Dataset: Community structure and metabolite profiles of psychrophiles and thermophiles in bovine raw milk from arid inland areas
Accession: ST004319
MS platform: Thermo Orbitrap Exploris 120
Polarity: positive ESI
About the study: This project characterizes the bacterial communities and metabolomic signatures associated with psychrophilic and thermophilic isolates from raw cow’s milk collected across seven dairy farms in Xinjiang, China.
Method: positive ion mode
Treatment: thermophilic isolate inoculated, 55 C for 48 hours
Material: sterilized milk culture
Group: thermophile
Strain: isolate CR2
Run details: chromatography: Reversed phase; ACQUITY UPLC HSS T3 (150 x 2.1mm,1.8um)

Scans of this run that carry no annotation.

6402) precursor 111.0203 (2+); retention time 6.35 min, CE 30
MZ=77.9988|INT=41
MZ=87.0041|INT=100
MZ=88.0043|INT=37
MZ=88.5032|INT=60
MZ=89.5068|INT=50
MZ=98.5121|INT=58
MZ=99.5124|INT=43
MZ=100.0113|INT=38
MZ=111.0204|INT=25
MZ=113.9638|INT=25

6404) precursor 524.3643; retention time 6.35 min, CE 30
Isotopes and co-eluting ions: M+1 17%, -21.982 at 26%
MZ=71.0852|INT=1
MZ=89.0599|INT=2
MZ=104.1072|INT=2
MZ=128.9920|INT=1
MZ=184.0736|INT=4
MZ=255.1207|INT=1
MZ=269.2492|INT=2
MZ=287.7134|INT=1
MZ=437.2882|INT=3
MZ=524.3647|INT=100

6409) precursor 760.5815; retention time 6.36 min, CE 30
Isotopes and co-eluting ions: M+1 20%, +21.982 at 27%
MZ=86.0966|INT=6
MZ=125.0003|INT=2
MZ=184.0736|INT=100
MZ=185.0772|INT=13
MZ=186.0791|INT=2

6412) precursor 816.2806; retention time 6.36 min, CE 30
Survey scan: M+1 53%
MZ=86.0965|INT=3
MZ=91.0544|INT=41
MZ=184.0736|INT=61
MZ=185.0772|INT=4
MZ=291.0658|INT=17
MZ=308.0685|INT=5
MZ=309.0764|INT=100
MZ=310.0794|INT=11
MZ=321.0764|INT=10
MZ=399.1232|INT=12

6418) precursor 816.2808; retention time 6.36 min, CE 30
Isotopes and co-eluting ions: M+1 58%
MZ=91.0544|INT=48
MZ=92.0576|INT=5
MZ=184.0737|INT=41
MZ=291.0658|INT=18
MZ=292.0696|INT=6
MZ=309.0763|INT=100
MZ=310.0797|INT=34
MZ=321.0762|INT=11
MZ=399.1233|INT=11
MZ=400.1273|INT=6

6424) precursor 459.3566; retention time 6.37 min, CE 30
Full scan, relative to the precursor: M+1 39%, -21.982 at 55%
MZ=51.0379|INT=2
MZ=51.0408|INT=4
MZ=62.8923|INT=1
MZ=145.1336|INT=1
MZ=167.9771|INT=1
MZ=239.1569|INT=1
MZ=307.9120|INT=1
MZ=457.6607|INT=1
MZ=459.3560|INT=100

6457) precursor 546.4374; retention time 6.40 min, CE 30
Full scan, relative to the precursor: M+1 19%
MZ=60.0812|INT=35
MZ=81.0703|INT=45
MZ=95.0847|INT=50
MZ=111.0442|INT=42
MZ=119.8551|INT=36
MZ=135.9533|INT=42
MZ=184.0741|INT=55
MZ=269.2482|INT=50
MZ=528.4764|INT=100
MZ=529.4822|INT=46

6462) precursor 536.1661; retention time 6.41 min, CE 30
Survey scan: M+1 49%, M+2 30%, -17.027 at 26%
MZ=73.0470|INT=16
MZ=149.0450|INT=29
MZ=167.0556|INT=28
MZ=239.0944|INT=11
MZ=281.0516|INT=27
MZ=299.0622|INT=100
MZ=300.0628|INT=16
MZ=344.9779|INT=29
MZ=359.0298|INT=17
MZ=415.0373|INT=16

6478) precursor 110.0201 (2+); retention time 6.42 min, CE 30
MZ=77.9988|INT=47
MZ=86.5056|INT=8
MZ=87.0041|INT=100
MZ=88.0044|INT=8
MZ=89.5068|INT=49
MZ=98.5121|INT=59
MZ=99.5123|INT=9
MZ=110.0202|INT=42
MZ=113.9638|INT=30
MZ=131.9744|INT=11

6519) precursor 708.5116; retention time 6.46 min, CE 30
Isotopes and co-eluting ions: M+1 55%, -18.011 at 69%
MZ=439.2048|INT=18
MZ=440.2058|INT=9
MZ=495.2667|INT=100
MZ=496.2703|INT=64
MZ=497.2714|INT=8
MZ=551.3296|INT=55
MZ=552.3327|INT=44
MZ=553.3329|INT=6
MZ=607.3943|INT=14
MZ=608.3943|INT=14

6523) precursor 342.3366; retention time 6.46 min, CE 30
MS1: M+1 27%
MZ=57.0701|INT=97
MZ=69.0699|INT=63
MZ=71.0855|INT=74
MZ=72.0891|INT=51
MZ=73.0285|INT=50
MZ=83.0856|INT=57
MZ=144.1022|INT=50
MZ=296.3320|INT=66
MZ=315.0865|INT=54
MZ=342.3347|INT=100

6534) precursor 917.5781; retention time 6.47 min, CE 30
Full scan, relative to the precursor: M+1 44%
MZ=503.2450|INT=34
MZ=521.2557|INT=21
MZ=551.2662|INT=49
MZ=552.2734|INT=59
MZ=565.2457|INT=67
MZ=579.2621|INT=100
MZ=580.2661|INT=35
MZ=606.2478|INT=26
MZ=607.2552|INT=56
MZ=639.2827|INT=56

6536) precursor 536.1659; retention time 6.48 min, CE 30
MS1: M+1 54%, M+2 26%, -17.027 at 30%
MZ=91.0575|INT=11
MZ=114.0735|INT=11
MZ=149.0451|INT=21
MZ=167.0557|INT=29
MZ=281.0515|INT=22
MZ=299.0622|INT=100
MZ=300.0628|INT=17
MZ=344.9770|INT=22
MZ=359.0291|INT=15
MZ=415.0381|INT=15

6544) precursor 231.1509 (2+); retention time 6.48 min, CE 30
MZ=57.0700|INT=100
MZ=71.0856|INT=36
MZ=85.1013|INT=16
MZ=178.6161|INT=18
MZ=182.0273|INT=19
MZ=186.0211|INT=30
MZ=190.1254|INT=20
MZ=196.0424|INT=12
MZ=196.6274|INT=12
MZ=210.0582|INT=14

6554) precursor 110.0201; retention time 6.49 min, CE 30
MZ=42.0339|INT=26
MZ=68.9933|INT=3
MZ=77.9988|INT=47
MZ=86.0065|INT=3
MZ=87.0041|INT=100
MZ=88.0043|INT=6
MZ=90.0082|INT=3
MZ=98.0138|INT=4
MZ=99.0137|INT=4
MZ=110.0202|INT=40

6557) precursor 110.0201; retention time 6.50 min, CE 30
MZ=42.0339|INT=28
MZ=77.9988|INT=41
MZ=87.0042|INT=100
MZ=88.0043|INT=17
MZ=90.0084|INT=5
MZ=91.0058|INT=4
MZ=97.0097|INT=5
MZ=99.0135|INT=8
MZ=100.0113|INT=10
MZ=110.0202|INT=35

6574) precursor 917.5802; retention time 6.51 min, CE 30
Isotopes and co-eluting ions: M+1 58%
MZ=503.2449|INT=38
MZ=521.2551|INT=24
MZ=551.2667|INT=49
MZ=552.2726|INT=58
MZ=565.2452|INT=73
MZ=579.2608|INT=100
MZ=580.2651|INT=33
MZ=606.2482|INT=26
MZ=607.2558|INT=59
MZ=639.2825|INT=60

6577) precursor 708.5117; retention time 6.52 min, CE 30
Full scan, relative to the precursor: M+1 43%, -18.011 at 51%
MZ=439.2037|INT=21
MZ=440.2069|INT=11
MZ=495.2664|INT=100
MZ=496.2697|INT=67
MZ=497.2737|INT=5
MZ=551.3290|INT=53
MZ=552.3322|INT=46
MZ=553.3364|INT=6
MZ=607.3902|INT=14
MZ=608.3956|INT=14

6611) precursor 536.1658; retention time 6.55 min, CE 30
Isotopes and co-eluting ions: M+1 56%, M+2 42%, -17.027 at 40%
MZ=73.0469|INT=10
MZ=91.0575|INT=13
MZ=149.0451|INT=23
MZ=167.0556|INT=29
MZ=281.0513|INT=24
MZ=299.0621|INT=100
MZ=300.0623|INT=17
MZ=344.9768|INT=23
MZ=359.0295|INT=13
MZ=415.0373|INT=18

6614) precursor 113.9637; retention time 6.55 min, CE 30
MZ=42.0341|INT=42
MZ=43.0180|INT=41
MZ=44.0496|INT=100
MZ=72.0809|INT=61
MZ=72.9373|INT=66
MZ=85.8657|INT=27
MZ=87.0446|INT=31
MZ=90.0009|INT=79
MZ=91.0011|INT=36
MZ=104.9073|INT=30

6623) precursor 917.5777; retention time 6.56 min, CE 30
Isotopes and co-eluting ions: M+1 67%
MZ=503.2451|INT=36
MZ=521.2556|INT=23
MZ=551.2659|INT=50
MZ=552.2733|INT=60
MZ=565.2452|INT=77
MZ=579.2610|INT=100
MZ=580.2660|INT=36
MZ=606.2493|INT=24
MZ=607.2551|INT=59
MZ=639.2817|INT=57

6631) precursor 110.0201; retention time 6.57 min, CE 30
MZ=42.0339|INT=31
MZ=68.9934|INT=5
MZ=77.9988|INT=50
MZ=87.0041|INT=100
MZ=88.0043|INT=5
MZ=89.0084|INT=4
MZ=90.0083|INT=6
MZ=98.0140|INT=6
MZ=99.0136|INT=6
MZ=110.0202|INT=100

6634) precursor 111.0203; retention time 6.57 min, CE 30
MZ=42.0339|INT=25
MZ=77.9988|INT=46
MZ=87.0041|INT=100
MZ=88.0043|INT=13
MZ=90.0083|INT=5
MZ=91.0059|INT=3
MZ=96.0095|INT=3
MZ=99.0134|INT=6
MZ=100.0113|INT=6
MZ=111.0204|INT=7

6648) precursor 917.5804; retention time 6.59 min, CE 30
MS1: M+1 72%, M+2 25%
MZ=503.2451|INT=40
MZ=521.2554|INT=27
MZ=551.2664|INT=56
MZ=552.2728|INT=61
MZ=565.2452|INT=74
MZ=579.2615|INT=100
MZ=580.2660|INT=41
MZ=606.2473|INT=26
MZ=607.2551|INT=59
MZ=639.2818|INT=64

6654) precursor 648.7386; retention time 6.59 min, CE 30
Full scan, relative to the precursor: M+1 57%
MZ=72.0839|INT=4
MZ=184.0737|INT=2
MZ=648.7388|INT=100

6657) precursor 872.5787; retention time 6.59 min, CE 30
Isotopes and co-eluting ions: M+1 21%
MZ=459.2195|INT=3
MZ=520.2498|INT=2
MZ=533.2554|INT=48
MZ=534.2585|INT=30
MZ=535.2626|INT=5
MZ=592.2693|INT=35
MZ=593.2750|INT=100
MZ=594.2794|INT=64
MZ=595.2815|INT=9
MZ=872.5663|INT=9

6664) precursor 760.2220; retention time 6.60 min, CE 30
MZ=86.0966|INT=6
MZ=124.9999|INT=2
MZ=149.0451|INT=2
MZ=184.0735|INT=100
MZ=185.0770|INT=13
MZ=299.0625|INT=4
MZ=359.0269|INT=2

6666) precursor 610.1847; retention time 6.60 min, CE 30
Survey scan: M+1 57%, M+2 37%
MZ=73.0469|INT=58
MZ=91.0574|INT=25
MZ=149.0450|INT=24
MZ=221.0846|INT=31
MZ=239.0952|INT=38
MZ=285.0101|INT=73
MZ=299.0619|INT=41
MZ=355.0704|INT=100
MZ=356.0710|INT=21
MZ=400.9849|INT=17

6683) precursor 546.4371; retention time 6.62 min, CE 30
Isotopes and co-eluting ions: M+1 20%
MZ=69.0700|INT=81
MZ=95.0854|INT=51
MZ=123.1170|INT=64
MZ=145.9348|INT=47
MZ=165.0001|INT=53
MZ=269.2489|INT=71
MZ=528.4782|INT=100

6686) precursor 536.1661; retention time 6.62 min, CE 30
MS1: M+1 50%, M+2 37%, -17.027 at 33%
MZ=73.0470|INT=10
MZ=91.0575|INT=10
MZ=149.0451|INT=23
MZ=167.0557|INT=27
MZ=281.0516|INT=22
MZ=299.0622|INT=100
MZ=300.0630|INT=17
MZ=344.9771|INT=24
MZ=359.0288|INT=15
MZ=415.0380|INT=15

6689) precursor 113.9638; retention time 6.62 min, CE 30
MZ=42.0338|INT=34
MZ=44.0495|INT=100
MZ=72.0808|INT=36
MZ=72.9372|INT=83
MZ=86.0714|INT=29
MZ=90.0008|INT=85
MZ=99.0066|INT=30
MZ=113.9637|INT=57

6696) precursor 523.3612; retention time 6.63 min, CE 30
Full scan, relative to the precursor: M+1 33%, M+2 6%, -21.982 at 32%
MZ=184.0736|INT=2
MZ=255.1212|INT=1
MZ=269.2479|INT=1
MZ=437.2859|INT=1
MZ=523.3605|INT=100

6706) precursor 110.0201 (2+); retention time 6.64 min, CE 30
MZ=77.9988|INT=53
MZ=87.0041|INT=100
MZ=87.5055|INT=6
MZ=89.5068|INT=57
MZ=98.5122|INT=67
MZ=99.0135|INT=5
MZ=110.0202|INT=51
MZ=113.9638|INT=30
MZ=131.9744|INT=13
MZ=154.9905|INT=8

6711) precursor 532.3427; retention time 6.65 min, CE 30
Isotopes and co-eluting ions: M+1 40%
MZ=93.0700|INT=57
MZ=107.0857|INT=54
MZ=135.1171|INT=76
MZ=194.0816|INT=26
MZ=260.0925|INT=51
MZ=274.1081|INT=27
MZ=328.1932|INT=29
MZ=342.1703|INT=31
MZ=396.2177|INT=100
MZ=532.3380|INT=50

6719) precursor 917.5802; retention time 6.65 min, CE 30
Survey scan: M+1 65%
MZ=551.2662|INT=56
MZ=552.2723|INT=85
MZ=565.2458|INT=80
MZ=566.2485|INT=45
MZ=579.2615|INT=100
MZ=580.2653|INT=87
MZ=607.2549|INT=63
MZ=608.2581|INT=41
MZ=639.2833|INT=54
MZ=640.2856|INT=41

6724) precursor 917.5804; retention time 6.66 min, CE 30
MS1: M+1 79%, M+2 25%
MZ=503.2448|INT=39
MZ=551.2659|INT=53
MZ=552.2722|INT=81
MZ=565.2454|INT=73
MZ=566.2481|INT=46
MZ=579.2615|INT=100
MZ=580.2651|INT=79
MZ=607.2548|INT=63
MZ=639.2830|INT=54
MZ=640.2852|INT=41

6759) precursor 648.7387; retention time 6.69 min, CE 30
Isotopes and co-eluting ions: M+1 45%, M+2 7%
MZ=72.0839|INT=4
MZ=184.0731|INT=1
MZ=264.2690|INT=1
MZ=442.2977|INT=1
MZ=648.7386|INT=100

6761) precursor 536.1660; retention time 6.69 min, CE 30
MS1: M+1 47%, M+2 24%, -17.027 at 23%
MZ=91.0575|INT=12
MZ=149.0451|INT=24
MZ=167.0557|INT=29
MZ=239.0953|INT=10
MZ=281.0516|INT=22
MZ=299.0620|INT=100
MZ=300.0627|INT=17
MZ=344.9771|INT=24
MZ=359.0288|INT=14
MZ=415.0374|INT=17

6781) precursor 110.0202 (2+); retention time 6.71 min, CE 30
MZ=77.9988|INT=61
MZ=87.0041|INT=100
MZ=87.5055|INT=5
MZ=89.5068|INT=59
MZ=98.5121|INT=59
MZ=99.0136|INT=5
MZ=110.0202|INT=37
MZ=113.9638|INT=32
MZ=131.9744|INT=12
MZ=154.9905|INT=7

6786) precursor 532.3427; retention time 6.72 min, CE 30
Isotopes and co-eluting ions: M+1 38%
MZ=93.0700|INT=55
MZ=107.0857|INT=53
MZ=135.1171|INT=79
MZ=194.0814|INT=27
MZ=260.0923|INT=39
MZ=274.1078|INT=30
MZ=328.1941|INT=31
MZ=396.2175|INT=100
MZ=464.2799|INT=29
MZ=532.3392|INT=51

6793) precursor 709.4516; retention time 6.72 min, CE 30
MZ=276.2688|INT=7
MZ=439.2036|INT=16
MZ=440.2061|INT=6
MZ=495.2664|INT=87
MZ=496.2700|INT=47
MZ=551.3292|INT=48
MZ=552.3323|INT=32
MZ=607.3917|INT=12
MZ=608.3951|INT=10
MZ=709.4506|INT=100

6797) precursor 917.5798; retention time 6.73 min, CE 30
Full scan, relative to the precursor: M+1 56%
MZ=503.2452|INT=35
MZ=521.2557|INT=23
MZ=551.2659|INT=57
MZ=552.2731|INT=59
MZ=565.2450|INT=69
MZ=579.2610|INT=100
MZ=580.2659|INT=40
MZ=606.2476|INT=25
MZ=607.2558|INT=57
MZ=639.2820|INT=57

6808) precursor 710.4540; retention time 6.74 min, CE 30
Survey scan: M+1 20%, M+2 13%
MZ=276.2690|INT=21
MZ=455.2258|INT=8
MZ=495.2664|INT=18
MZ=496.2699|INT=43
MZ=497.2731|INT=11
MZ=551.3300|INT=8
MZ=552.3326|INT=25
MZ=553.3348|INT=8
MZ=608.3960|INT=8
MZ=710.4539|INT=100

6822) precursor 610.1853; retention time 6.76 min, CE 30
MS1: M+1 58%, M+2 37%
MZ=73.0470|INT=61
MZ=91.0575|INT=21
MZ=149.0451|INT=26
MZ=221.0847|INT=34
MZ=239.0954|INT=36
MZ=285.0102|INT=73
MZ=299.0621|INT=41
MZ=355.0708|INT=100
MZ=356.0714|INT=19
MZ=400.9850|INT=19

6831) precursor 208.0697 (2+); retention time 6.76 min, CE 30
MZ=57.0700|INT=100
MZ=140.4988|INT=18
MZ=143.0015|INT=16
MZ=152.0070|INT=17
MZ=165.1136|INT=52
MZ=166.0980|INT=22
MZ=217.9898|INT=28
MZ=251.0368|INT=56
MZ=274.0530|INT=71
MZ=315.0793|INT=17

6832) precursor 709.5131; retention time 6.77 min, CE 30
MZ=255.2323|INT=15
MZ=276.2687|INT=15
MZ=439.2039|INT=20
MZ=455.2257|INT=37
MZ=495.2664|INT=100
MZ=496.2699|INT=66
MZ=551.3292|INT=56
MZ=552.3323|INT=45
MZ=607.3904|INT=13
MZ=608.3949|INT=14

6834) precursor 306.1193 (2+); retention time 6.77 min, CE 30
MZ=105.0339|INT=30
MZ=149.0235|INT=42
MZ=193.9933|INT=32
MZ=238.9648|INT=22
MZ=251.0367|INT=100
MZ=274.0524|INT=33
MZ=324.9800|INT=36
MZ=335.0938|INT=28
MZ=351.0901|INT=31
MZ=381.0423|INT=45

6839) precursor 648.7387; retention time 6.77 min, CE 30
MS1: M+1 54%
MZ=72.0840|INT=4
MZ=184.0736|INT=1
MZ=264.2697|INT=1
MZ=442.2941|INT=1
MZ=648.7388|INT=100

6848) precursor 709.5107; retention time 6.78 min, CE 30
MZ=78.9414|INT=13
MZ=255.2325|INT=15
MZ=439.2061|INT=19
MZ=455.2259|INT=47
MZ=495.2665|INT=100
MZ=496.2707|INT=67
MZ=509.2728|INT=12
MZ=551.3301|INT=49
MZ=552.3328|INT=43
MZ=608.3936|INT=13

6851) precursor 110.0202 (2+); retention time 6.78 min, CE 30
MZ=77.9988|INT=57
MZ=87.0041|INT=100
MZ=88.0043|INT=5
MZ=89.5068|INT=52
MZ=98.5121|INT=60
MZ=99.5123|INT=5
MZ=110.0202|INT=35
MZ=113.9638|INT=33
MZ=131.9744|INT=12
MZ=154.9904|INT=6

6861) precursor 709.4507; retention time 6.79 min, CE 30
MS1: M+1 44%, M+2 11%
MZ=255.2325|INT=1
MZ=439.2038|INT=2
MZ=455.2262|INT=4
MZ=495.2662|INT=12
MZ=496.2696|INT=6
MZ=551.3290|INT=6
MZ=552.3318|INT=4
MZ=607.3903|INT=2
MZ=608.3936|INT=1
MZ=709.4499|INT=100

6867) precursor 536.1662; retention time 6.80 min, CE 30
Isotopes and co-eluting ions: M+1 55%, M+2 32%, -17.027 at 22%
MZ=73.0469|INT=17
MZ=91.0576|INT=11
MZ=149.0451|INT=30
MZ=167.0556|INT=25
MZ=281.0515|INT=22
MZ=299.0622|INT=100
MZ=300.0628|INT=17
MZ=344.9772|INT=27
MZ=359.0292|INT=14
MZ=415.0374|INT=17

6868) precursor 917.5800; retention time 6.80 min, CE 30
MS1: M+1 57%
MZ=503.2448|INT=36
MZ=521.2554|INT=22
MZ=551.2662|INT=55
MZ=552.2729|INT=56
MZ=565.2454|INT=66
MZ=579.2613|INT=100
MZ=580.2666|INT=35
MZ=606.2479|INT=26
MZ=607.2557|INT=56
MZ=639.2823|INT=58

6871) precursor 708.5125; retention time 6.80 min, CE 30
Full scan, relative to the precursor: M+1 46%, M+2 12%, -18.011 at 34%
MZ=255.2323|INT=5
MZ=439.2042|INT=17
MZ=441.2138|INT=4
MZ=455.2264|INT=12
MZ=495.2663|INT=100
MZ=496.2700|INT=20
MZ=551.3291|INT=64
MZ=552.3320|INT=14
MZ=607.3914|INT=18
MZ=608.3943|INT=5

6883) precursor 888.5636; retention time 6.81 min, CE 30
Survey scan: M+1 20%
MZ=547.2348|INT=22
MZ=548.2384|INT=69
MZ=549.2439|INT=91
MZ=550.2526|INT=33
MZ=591.2606|INT=31
MZ=592.2640|INT=26
MZ=607.2542|INT=23
MZ=608.2595|INT=64
MZ=609.2665|INT=100
MZ=610.2714|INT=48

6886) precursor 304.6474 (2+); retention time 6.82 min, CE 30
MZ=236.1128|INT=10
MZ=238.1290|INT=10
MZ=243.1209|INT=100
MZ=243.6227|INT=31
MZ=245.1181|INT=30
MZ=252.1262|INT=13
MZ=257.1181|INT=11
MZ=258.1261|INT=28
MZ=258.6276|INT=9
MZ=266.1236|INT=21

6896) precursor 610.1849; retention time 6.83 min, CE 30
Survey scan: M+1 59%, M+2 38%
MZ=73.0469|INT=66
MZ=91.0575|INT=23
MZ=149.0451|INT=24
MZ=221.0846|INT=32
MZ=239.0954|INT=30
MZ=285.0100|INT=70
MZ=299.0623|INT=41
MZ=355.0705|INT=100
MZ=356.0710|INT=19
MZ=400.9851|INT=20

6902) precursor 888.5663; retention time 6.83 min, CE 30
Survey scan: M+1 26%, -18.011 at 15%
MZ=547.2349|INT=22
MZ=548.2386|INT=75
MZ=549.2438|INT=89
MZ=550.2535|INT=31
MZ=591.2609|INT=31
MZ=592.2644|INT=26
MZ=607.2540|INT=22
MZ=608.2598|INT=67
MZ=609.2665|INT=100
MZ=610.2715|INT=44

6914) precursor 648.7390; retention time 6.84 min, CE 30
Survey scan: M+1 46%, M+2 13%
MZ=72.0839|INT=4
MZ=648.7385|INT=100

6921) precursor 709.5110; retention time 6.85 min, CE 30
MZ=255.2326|INT=12
MZ=439.2033|INT=17
MZ=455.2260|INT=29
MZ=495.2665|INT=100
MZ=496.2701|INT=59
MZ=509.2705|INT=11
MZ=551.3292|INT=56
MZ=552.3319|INT=41
MZ=607.3915|INT=12
MZ=608.3943|INT=14
